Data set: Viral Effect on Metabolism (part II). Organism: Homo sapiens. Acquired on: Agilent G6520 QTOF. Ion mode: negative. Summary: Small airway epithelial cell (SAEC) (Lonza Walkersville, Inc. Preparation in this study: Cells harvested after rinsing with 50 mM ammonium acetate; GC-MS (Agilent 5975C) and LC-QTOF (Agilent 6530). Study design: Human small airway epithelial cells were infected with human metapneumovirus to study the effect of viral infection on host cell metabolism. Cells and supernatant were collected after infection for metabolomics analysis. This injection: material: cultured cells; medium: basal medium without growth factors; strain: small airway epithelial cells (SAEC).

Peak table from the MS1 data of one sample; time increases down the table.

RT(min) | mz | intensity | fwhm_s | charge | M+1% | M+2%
31.86 | 194.054 | 8.8e2 | 5 | - | - | -
31.88 | 459.307 | 1.0e3 | 9 | - | - | -
31.89 | 307.009 | 1.6e3 | 9 | - | - | -
31.89 | 365.111 | 1.0e3 | 11 | - | - | -
31.91 | 344.996 | 1.2e3 | 11 | - | - | -
31.91 | 183.007 | 1.1e3 | 34 | - | - | -
31.91 | 480.972 | 1.1e3 | 17 | - | - | -
31.93 | 448.264 | 1.0e3 | 60 | - | - | -
31.93 | 347.013 | 9.5e2 | 26 | - | - | -
31.93 | 237.091 | 9.3e2 | 27 | - | - | -
31.94 | 330.983 | 2.6e3 | 104 | - | - | -
31.96 | 261.055 | 1.7e3 | 11 | - | - | -
31.96 | 204.912 | 1.0e3 | 93 | - | - | -
31.98 | 281.248 | 2.2e3 | 220 | - | - | -
31.98 | 288.910 | 1.4e3 | 27 | - | - | -
31.98 | 263.102 | 9.9e2 | 13 | - | - | -
31.98 | 336.897 | 9.8e2 | 78 | - | - | -
31.98 | 365.258 | 9.1e2 | 8 | - | - | -
31.99 | 344.992 | 1.3e3 | 16 | - | - | -
32.01 | 473.284 | 8.9e2 | 41 | - | - | -
32.04 | 694.955 | 2.0e3 | 450 | - | - | -
32.06 | 194.057 | 9.6e2 | 32 | - | - | -
32.08 | 291.104 | 1.0e3 | 5 | - | - | -
32.08 | 192.905 | 9.1e2 | 14 | - | - | -
32.09 | 248.050 | 1.5e3 | 35 | - | - | -
32.09 | 250.034 | 9.3e2 | 10 | - | - | -
32.11 | 274.053 | 2.6e3 | 341 | - | - | -
32.11 | 337.235 | 1.6e3 | 99 | - | - | -
32.11 | 341.029 | 1.5e3 | 176 | - | - | -
32.13 | 156.949 | 1.1e3 | 38 | - | - | -
32.13 | 271.020 | 1.0e3 | 6 | - | - | -
32.18 | 204.912 | 9.7e2 | 8 | - | - | -
32.19 | 230.993 | 2.3e3 | 11 | - | - | -
32.23 | 275.106 | 1.7e3 | 24 | - | - | -
32.23 | 248.049 | 1.5e3 | 12 | - | - | -
32.24 | 194.938 | 1.5e3 | 7 | - | - | -
32.24 | 234.051 | 1.1e3 | 27 | - | - | -
32.26 | 210.928 | 1.6e3 | 66 | - | - | -
32.26 | 271.016 | 1.3e3 | 7 | - | - | -
32.26 | 344.999 | 1.0e3 | 10 | - | - | -
32.28 | 180.992 | 2.3e3 | 300 | - | - | -
32.28 | 116.999 | 1.3e3 | 62 | - | - | -
32.28 | 291.101 | 1.2e3 | 46 | - | - | -
32.29 | 286.101 | 1.7e3 | 47 | - | - | -
32.31 | 234.048 | 1.5e3 | 52 | - | - | -
32.31 | 352.037 | 9.0e2 | 21 | - | - | -
32.34 | 344.989 | 1.3e3 | 11 | - | - | -
32.34 | 365.258 | 1.1e3 | 18 | - | - | -
32.36 | 263.045 | 1.8e3 | 8 | - | - | -
32.38 | 248.053 | 1.4e3 | 16 | - | - | -
32.38 | 414.252 | 1.2e3 | 121 | - | - | -
32.39 | 202.054 | 1.9e3 | 234 | - | - | -
32.39 | 199.170 | 1.5e3 | 159 | - | - | -
32.39 | 98.952 | 1.2e3 | 50 | - | - | -
32.41 | 194.936 | 1.4e3 | 28 | - | - | -
32.43 | 430.974 | 1.7e3 | 65 | - | - | -
32.43 | 351.094 | 1.7e3 | 201 | - | - | -
32.43 | 156.949 | 1.6e3 | 10 | - | - | -
32.43 | 316.063 | 9.4e2 | 66 | - | - | -
32.43 | 882.997 | 9.1e2 | 72 | - | - | -
32.43 | 250.035 | 8.8e2 | 15 | - | - | -
32.44 | 347.009 | 9.4e2 | 15 | - | - | -
32.44 | 984.994 | 8.9e2 | 61 | - | - | -
32.46 | 288.909 | 1.0e3 | 13 | - | - | -
32.51 | 230.993 | 2.4e3 | 8 | - | - | -
32.53 | 265.148 | 2.0e3 | 94 | - | - | -
32.53 | 125.008 | 8.8e2 | 26 | - | - | -
32.56 | 196.995 | 1.1e3 | 27 | - | - | -
32.56 | 237.087 | 9.1e2 | 17 | - | - | -
32.56 | 352.031 | 9.0e2 | 11 | - | - | -
32.58 | 312.989 | 1.3e3 | 8 | - | - | -
32.58 | 288.910 | 1.0e3 | 49 | - | - | -
32.59 | 334.143 | 1.2e3 | 96 | - | - | -
32.61 | 275.106 | 2.0e3 | 99 | - | - | -
32.61 | 195.036 | 1.0e3 | 8 | - | - | -
32.61 | 156.953 | 1.0e3 | 10 | - | - | -
32.61 | 194.984 | 1.0e3 | 72 | - | - | -
32.64 | 132.995 | 1.1e3 | 9 | - | - | -
32.68 | 248.051 | 1.5e3 | 47 | - | - | -
32.68 | 969.002 | 1.2e3 | 142 | 1 | 27 | -
32.71 | 307.012 | 1.7e3 | 49 | - | - | -
32.71 | 262.074 | 1.6e3 | 88 | - | - | -
32.71 | 347.013 | 9.1e2 | 15 | - | - | -
32.73 | 211.066 | 1.3e3 | 15 | - | - | -
32.73 | 261.123 | 9.3e2 | 34 | - | - | -
32.74 | 132.997 | 1.5e3 | 35 | - | - | -
32.74 | 447.274 | 9.7e2 | 20 | - | - | -
32.78 | 407.278 | 1.2e3 | 48 | - | - | -
32.78 | 194.987 | 9.4e2 | 9 | - | - | -
32.78 | 244.984 | 9.3e2 | 27 | - | - | -
32.79 | 269.247 | 1.1e3 | 56 | - | - | -
32.79 | 365.262 | 1.1e3 | 10 | - | - | -
32.81 | 448.262 | 9.4e2 | 30 | - | - | -
32.81 | 316.062 | 9.0e2 | 43 | - | - | -
32.83 | 174.956 | 1.5e3 | 66 | - | - | -
32.86 | 327.015 | 1.8e3 | 43 | - | - | -
32.86 | 195.037 | 1.1e3 | 9 | - | - | -
32.88 | 112.986 | 1.1e3 | 52 | - | - | -
32.89 | 281.247 | 2.0e3 | 7 | - | - | -
32.89 | 312.987 | 1.4e3 | 120 | - | - | -
32.91 | 194.932 | 1.4e3 | 9 | - | - | -
32.93 | 250.037 | 9.1e2 | 6 | - | - | -
32.94 | 233.924 | 1.1e3 | 18 | - | - | -
32.96 | 744.952 | 2.2e3 | 338 | - | - | -
32.98 | 271.021 | 1.2e3 | 16 | - | - | -
32.99 | 263.041 | 2.2e3 | 32 | - | - | -
32.99 | 129.092 | 1.3e3 | 157 | - | - | -
33.03 | 281.248 | 2.1e3 | 111 | 1 | 31 | -
33.03 | 210.927 | 1.2e3 | 12 | - | - | -
33.06 | 194.936 | 1.5e3 | 25 | - | - | -
33.06 | 194.986 | 1.0e3 | 14 | - | - | -
33.06 | 269.245 | 9.8e2 | 18 | - | - | -
33.08 | 133.000 | 1.1e3 | 5 | - | - | -
33.08 | 156.952 | 9.0e2 | 6 | - | - | -
33.13 | 261.057 | 1.8e3 | 71 | - | - | -
33.14 | 271.016 | 1.1e3 | 16 | - | - | -
33.14 | 347.012 | 9.5e2 | 20 | - | - | -
33.16 | 480.970 | 1.3e3 | 66 | - | - | -
33.18 | 234.047 | 1.0e3 | 15 | - | - | -
33.24 | 210.928 | 1.3e3 | 4 | - | - | -
33.26 | 269.248 | 9.9e2 | 25 | - | - | -
33.26 | 286.048 | 9.7e2 | 25 | - | - | -
33.28 | 269.044 | 1.2e3 | 99 | - | - | -
33.28 | 388.813 | 9.7e2 | 92 | - | - | -
33.29 | 286.103 | 1.8e3 | 38 | - | - | -
33.29 | 61.989 | 1.4e3 | 88 | - | - | -
33.33 | 156.952 | 1.0e3 | 10 | - | - | -
33.34 | 307.012 | 1.5e3 | 32 | - | - | -
33.36 | 271.020 | 9.8e2 | 7 | - | - | -
33.41 | 351.097 | 1.3e3 | 7 | - | - | -
33.41 | 210.925 | 1.3e3 | 19 | - | - | -
33.43 | 407.277 | 1.1e3 | 49 | - | - | -
33.43 | 220.063 | 1.1e3 | 18 | - | - | -
33.44 | 288.909 | 1.0e3 | 77 | - | - | -
33.44 | 423.095 | 1.0e3 | 38 | - | - | -
33.44 | 383.119 | 9.3e2 | 28 | - | - | -
33.44 | 261.125 | 9.2e2 | 46 | - | - | -
33.46 | 291.101 | 1.4e3 | 54 | - | - | -
33.48 | 275.108 | 1.7e3 | 9 | - | - | -
33.48 | 194.935 | 1.4e3 | 5 | - | - | -
33.48 | 480.969 | 1.3e3 | 93 | - | - | -
33.48 | 192.070 | 1.1e3 | 68 | - | - | -
33.49 | 365.109 | 1.2e3 | 54 | - | - | -
33.51 | 433.296 | 1.6e3 | 15 | - | - | -
33.51 | 269.044 | 1.2e3 | 6 | - | - | -
33.53 | 326.020 | 9.5e2 | 20 | - | - | -
33.54 | 225.079 | 1.9e3 | 83 | 1 | 17 | -
33.54 | 263.102 | 9.9e2 | 22 | - | - | -
33.56 | 234.048 | 1.4e3 | 37 | - | - | -
33.56 | 194.057 | 9.1e2 | 52 | - | - | -
33.58 | 116.999 | 9.4e2 | 54 | - | - | -
33.58 | 212.073 | 9.3e2 | 33 | - | - | -
33.59 | 316.064 | 1.1e3 | 44 | - | - | -
33.61 | 307.010 | 1.5e3 | 14 | - | - | -
33.64 | 430.973 | 1.8e3 | 120 | - | - | -
33.64 | 220.065 | 1.2e3 | 49 | - | - | -
33.66 | 194.936 | 1.4e3 | 27 | - | - | -
33.66 | 233.924 | 9.7e2 | 18 | - | - | -
33.71 | 365.256 | 1.0e3 | 8 | - | - | -
33.71 | 706.994 | 9.8e2 | 88 | - | - | -
33.71 | 882.997 | 9.4e2 | 75 | - | - | -
33.73 | 188.939 | 1.1e3 | 166 | - | - | -
33.73 | 269.042 | 1.0e3 | 20 | - | - | -
33.74 | 334.144 | 1.2e3 | 52 | - | - | -
33.74 | 339.200 | 8.9e2 | 44 | - | - | -
33.76 | 365.110 | 1.1e3 | 23 | - | - | -
33.76 | 196.997 | 9.0e2 | 24 | - | - | -
33.78 | 1015.984 | 1.6e3 | 236 | - | - | -
33.79 | 210.928 | 1.4e3 | 33 | - | - | -
33.79 | 174.955 | 1.2e3 | 15 | - | - | -
33.79 | 984.991 | 1.1e3 | 76 | - | - | -
33.79 | 352.036 | 9.3e2 | 97 | - | - | -
33.81 | 448.263 | 9.7e2 | 24 | - | - | -
33.83 | 211.064 | 1.7e3 | 240 | - | - | -
33.83 | 544.964 | 1.6e3 | 94 | - | - | -
33.83 | 444.971 | 1.5e3 | 108 | - | - | -
33.84 | 122.968 | 2.1e3 | 307 | - | - | -
33.84 | 345.088 | 1.5e3 | 34 | - | - | -
33.84 | 125.008 | 1.1e3 | 68 | - | - | -
33.84 | 347.010 | 9.0e2 | 30 | - | - | -
33.84 | 250.978 | 9.0e2 | 17 | - | - | -
33.86 | 112.986 | 9.6e2 | 63 | - | - | -
33.88 | 316.061 | 9.5e2 | 46 | - | - | -
33.91 | 248.050 | 1.6e3 | 27 | - | - | -
33.91 | 196.994 | 1.0e3 | 6 | - | - | -
33.93 | 262.073 | 1.5e3 | 28 | - | - | -
33.93 | 199.168 | 1.1e3 | 6 | - | - | -
33.93 | 347.009 | 9.5e2 | 15 | - | - | -
33.93 | 780.029 | 9.3e2 | 39 | - | - | -
33.94 | 132.997 | 1.4e3 | 98 | - | - | -
33.98 | 276.048 | 1.1e3 | 100 | - | - | -
34.03 | 232.998 | 1.4e3 | 12 | - | - | -
34.03 | 269.045 | 1.1e3 | 22 | - | - | -
34.04 | 261.057 | 1.7e3 | 50 | - | - | -
34.04 | 345.089 | 1.5e3 | 13 | - | - | -
34.04 | 234.925 | 8.8e2 | 19 | - | - | -
34.06 | 344.991 | 1.0e3 | 12 | - | - | -
34.08 | 344.984 | 1.3e3 | 11 | - | - | -
34.09 | 327.015 | 1.9e3 | 83 | - | - | -
34.09 | 174.957 | 1.5e3 | 35 | - | - | -
34.11 | 271.083 | 2.2e3 | 369 | - | - | -
34.11 | 881.024 | 1.3e3 | 256 | - | - | -
34.13 | 580.962 | 1.0e3 | 80 | - | - | -
34.13 | 265.027 | 9.0e2 | 34 | - | - | -
34.14 | 263.041 | 2.2e3 | 19 | - | - | -
34.14 | 311.165 | 1.1e3 | 10 | - | - | -
34.16 | 156.952 | 1.0e3 | 13 | - | - | -
34.16 | 448.263 | 8.9e2 | 15 | - | - | -
34.21 | 265.148 | 1.6e3 | 71 | - | - | -
34.21 | 271.014 | 1.2e3 | 29 | - | - | -
34.21 | 188.940 | 9.5e2 | 26 | - | - | -
34.23 | 255.027 | 1.8e3 | 195 | - | - | -
34.23 | 286.101 | 1.7e3 | 77 | - | - | -
34.23 | 269.043 | 1.0e3 | 14 | - | - | -
34.24 | 330.982 | 2.5e3 | 103 | - | - | -
34.24 | 706.992 | 9.6e2 | 39 | - | - | -
34.26 | 844.946 | 1.6e3 | 185 | - | - | -
34.26 | 365.108 | 1.2e3 | 27 | - | - | -
34.26 | 119.976 | 1.0e3 | 80 | - | - | -
34.29 | 194.937 | 1.5e3 | 36 | - | - | -
34.29 | 292.891 | 1.1e3 | 47 | - | - | -
34.29 | 334.140 | 9.2e2 | 8 | - | - | -
34.31 | 248.051 | 1.5e3 | 29 | - | - | -
34.31 | 134.973 | 1.0e3 | 25 | - | - | -
34.31 | 780.027 | 9.2e2 | 43 | - | - | -
34.33 | 210.926 | 1.5e3 | 8 | - | - | -
34.34 | 253.217 | 2.3e3 | 207 | - | - | -
34.34 | 196.998 | 1.0e3 | 6 | - | - | -
34.34 | 269.042 | 1.0e3 | 6 | - | - | -
34.34 | 156.948 | 9.6e2 | 20 | - | - | -
34.36 | 130.993 | 2.4e3 | 257 | - | - | -
34.36 | 494.969 | 1.7e3 | 29 | - | - | -
34.36 | 194.056 | 1.1e3 | 59 | - | - | -
34.38 | 253.072 | 2.6e3 | 38 | - | - | -
34.38 | 135.971 | 1.3e3 | 55 | - | - | -
34.39 | 262.073 | 1.4e3 | 32 | - | - | -
34.41 | 344.987 | 1.3e3 | 21 | - | - | -
34.41 | 352.855 | 9.8e2 | 171 | - | - | -
34.43 | 997.014 | 1.3e3 | 307 | - | - | -
34.43 | 867.002 | 1.0e3 | 234 | - | - | -
34.44 | 275.106 | 1.7e3 | 43 | - | - | -
34.44 | 307.010 | 1.5e3 | 31 | - | - | -
34.46 | 432.262 | 9.7e2 | 22 | - | - | -
34.46 | 265.022 | 9.5e2 | 6 | - | - | -
34.48 | 407.277 | 9.6e2 | 32 | - | - | -
34.49 | 183.007 | 1.4e3 | 26 | - | - | -
34.49 | 448.262 | 9.1e2 | 31 | - | - | -
34.51 | 444.972 | 1.6e3 | 45 | - | - | -
34.51 | 351.091 | 1.4e3 | 10 | - | - | -
34.53 | 199.170 | 1.8e3 | 50 | - | - | -
34.53 | 414.251 | 1.2e3 | 49 | - | - | -
34.53 | 194.985 | 1.1e3 | 21 | - | - | -
34.53 | 127.001 | 9.0e2 | 15 | - | - | -
34.54 | 234.048 | 1.0e3 | 18 | - | - | -
34.54 | 271.018 | 1.0e3 | 9 | - | - | -
34.54 | 156.953 | 9.5e2 | 14 | - | - | -
34.56 | 794.949 | 1.7e3 | 156 | - | - | -
34.56 | 416.269 | 1.2e3 | 16 | - | - | -
34.58 | 180.991 | 2.3e3 | 75 | - | - | -
34.58 | 344.984 | 1.4e3 | 17 | - | - | -
34.58 | 419.239 | 9.1e2 | 72 | - | - | -
34.59 | 291.101 | 1.3e3 | 14 | - | - | -
34.59 | 204.913 | 1.2e3 | 152 | - | - | -
34.59 | 125.007 | 9.7e2 | 14 | - | - | -
34.59 | 352.036 | 8.8e2 | 25 | - | - | -
34.61 | 174.955 | 1.3e3 | 31 | - | - | -
34.61 | 605.997 | 1.1e3 | 163 | - | - | -
34.63 | 241.218 | 1.9e3 | 11 | - | - | -
34.63 | 345.088 | 1.3e3 | 36 | - | - | -
34.63 | 325.181 | 1.1e3 | 14 | - | - | -
34.63 | 269.247 | 1.0e3 | 43 | - | - | -
34.63 | 116.998 | 8.9e2 | 28 | - | - | -
34.64 | 327.016 | 1.4e3 | 19 | - | - | -
34.64 | 365.264 | 1.3e3 | 65 | 1 | 25 | -
34.64 | 318.148 | 1.0e3 | 76 | - | - | -
34.66 | 263.101 | 1.2e3 | 8 | - | - | -
34.68 | 894.944 | 1.5e3 | 193 | - | - | -
34.68 | 269.249 | 1.2e3 | 24 | - | - | -
34.69 | 365.111 | 1.3e3 | 20 | - | - | -
34.69 | 311.168 | 1.3e3 | 190 | - | - | -
34.69 | 188.938 | 1.0e3 | 14 | - | - | -
34.69 | 908.052 | 9.8e2 | 263 | - | - | -
34.71 | 341.028 | 1.5e3 | 45 | - | - | -
34.71 | 220.064 | 1.3e3 | 33 | - | - | -
34.71 | 312.989 | 9.9e2 | 14 | - | - | -
34.71 | 288.911 | 9.8e2 | 11 | - | - | -
34.73 | 255.027 | 1.9e3 | 8 | - | - | -
34.73 | 176.983 | 9.5e2 | 59 | - | - | -
34.73 | 276.050 | 9.2e2 | 28 | - | - | -
34.76 | 447.271 | 1.2e3 | 116 | - | - | -
34.76 | 250.033 | 1.1e3 | 28 | - | - | -
34.76 | 326.022 | 8.9e2 | 11 | - | - | -
34.81 | 116.971 | 2.1e3 | 6 | - | - | -
34.81 | 143.118 | 1.9e3 | 6 | - | - | -
34.81 | 188.951 | 8.8e2 | 6 | - | - | -
34.83 | 331.004 | 2.2e3 | 5 | - | - | -
34.83 | 225.093 | 2.2e3 | 6 | - | - | -
34.83 | 744.993 | 2.1e3 | 5 | - | - | -
34.83 | 208.948 | 2.0e3 | 6 | - | - | -
34.83 | 286.927 | 1.8e3 | 6 | - | - | -
34.83 | 211.077 | 1.6e3 | 6 | - | - | -
34.83 | 215.049 | 1.5e3 | 6 | - | - | -
34.83 | 431.000 | 1.3e3 | 5 | - | - | -
34.83 | 220.078 | 1.3e3 | 6 | - | - | -
34.83 | 345.008 | 1.3e3 | 4 | - | - | -
34.83 | 291.119 | 1.1e3 | 5 | - | - | -
34.83 | 365.131 | 1.0e3 | 5 | - | - | -
34.83 | 352.055 | 9.5e2 | 5 | - | - | -
34.84 | 339.054 | 2.6e3 | 5 | - | - | -
34.84 | 394.998 | 1.9e3 | 5 | - | - | -
34.84 | 380.997 | 1.7e3 | 5 | - | - | -
34.84 | 327.034 | 1.6e3 | 4 | - | - | -
34.84 | 433.318 | 1.4e3 | 5 | - | - | -
34.84 | 194.946 | 1.3e3 | 6 | - | - | -
34.84 | 165.032 | 1.1e3 | 4 | - | - | -
34.84 | 447.301 | 8.9e2 | 5 | - | - | -
34.86 | 274.070 | 2.1e3 | 5 | - | - | -
34.86 | 275.123 | 1.7e3 | 4 | - | - | -
34.86 | 235.197 | 1.7e3 | 4 | - | - | -
34.86 | 138.951 | 1.7e3 | 6 | - | - | -
34.86 | 494.997 | 1.6e3 | 5 | - | - | -
34.86 | 141.023 | 1.4e3 | 6 | - | - | -
34.86 | 61.994 | 1.4e3 | 5 | - | - | -
34.86 | 133.006 | 1.3e3 | 6 | - | - | -
34.86 | 307.034 | 1.1e3 | 6 | - | - | -
34.86 | 607.417 | 1.1e3 | 5 | - | - | -
34.86 | 241.230 | 1.1e3 | 6 | - | - | -
34.86 | 581.399 | 8.8e2 | 5 | - | - | -
34.88 | 286.120 | 2.1e3 | 5 | - | - | -
34.88 | 205.067 | 1.8e3 | 6 | - | - | -
34.88 | 122.976 | 1.7e3 | 4 | - | - | -
34.88 | 202.066 | 1.7e3 | 6 | - | - | -
34.88 | 135.980 | 1.5e3 | 6 | - | - | -
34.88 | 199.183 | 1.2e3 | 6 | - | - | -
34.88 | 265.164 | 1.0e3 | 5 | - | - | -
34.88 | 194.996 | 9.2e2 | 6 | - | - | -
34.88 | 287.120 | 8.8e2 | 4 | - | - | -
